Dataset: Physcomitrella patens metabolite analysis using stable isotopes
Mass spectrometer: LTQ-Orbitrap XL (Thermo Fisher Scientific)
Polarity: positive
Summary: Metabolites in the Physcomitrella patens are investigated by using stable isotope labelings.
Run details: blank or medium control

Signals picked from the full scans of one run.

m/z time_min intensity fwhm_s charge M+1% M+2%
110.522 29.73 5.0e3 63 - - -
330.191 29.73 4.7e3 91 - - -
207.029 29.77 9.5e3 26 - - -
226.064 29.77 6.6e3 178 - - -
186.930 29.77 5.9e3 510 - - -
198.167 29.77 5.8e3 50 - - -
188.629 29.77 4.6e3 622 - - -
188.627 29.77 4.6e3 567 - - -
188.625 29.77 4.4e3 709 - - -
188.625 29.77 4.2e3 866 - - -
188.637 29.77 4.0e3 436 - - -
480.942 29.81 4.2e3 366 - - -
195.084 29.85 8.6e3 29 - - -
346.222 29.97 3.1e4 72 - - -
200.164 29.97 1.0e4 22 - - -
245.222 29.97 9.6e3 19 - - -
326.065 29.97 5.9e3 247 - - -
522.254 30.09 1.4e4 12 - - -
505.228 30.09 1.1e4 10 - - -
550.286 30.09 6.0e3 19 - - -
347.225 30.09 5.6e3 77 - - -
334.237 30.13 2.3e4 10 - - -
248.059 30.17 1.0e4 272 - - -
223.067 30.25 1.9e4 24 - - -
225.043 30.25 1.1e4 281 - - -
578.183 30.25 4.0e3 22 - - -
306.242 30.29 1.9e4 12 - - -
338.253 30.29 1.1e4 39 - - -
223.075 30.29 4.4e3 29 - - -
293.196 30.33 1.3e4 32 - - -
310.222 30.33 8.5e3 27 - - -
223.058 30.49 1.2e4 56 - - -
356.279 30.54 2.4e4 10 - - -
555.174 30.54 4.5e3 200 - - -
219.174 30.66 1.0e4 12 - - -
378.357 30.66 3.8e3 34 - - -
860.271 30.70 7.6e3 61 1 78 -
448.254 30.70 5.8e3 408 - - -
392.300 30.70 5.0e3 118 - - -
592.369 30.70 4.4e3 22 - - -
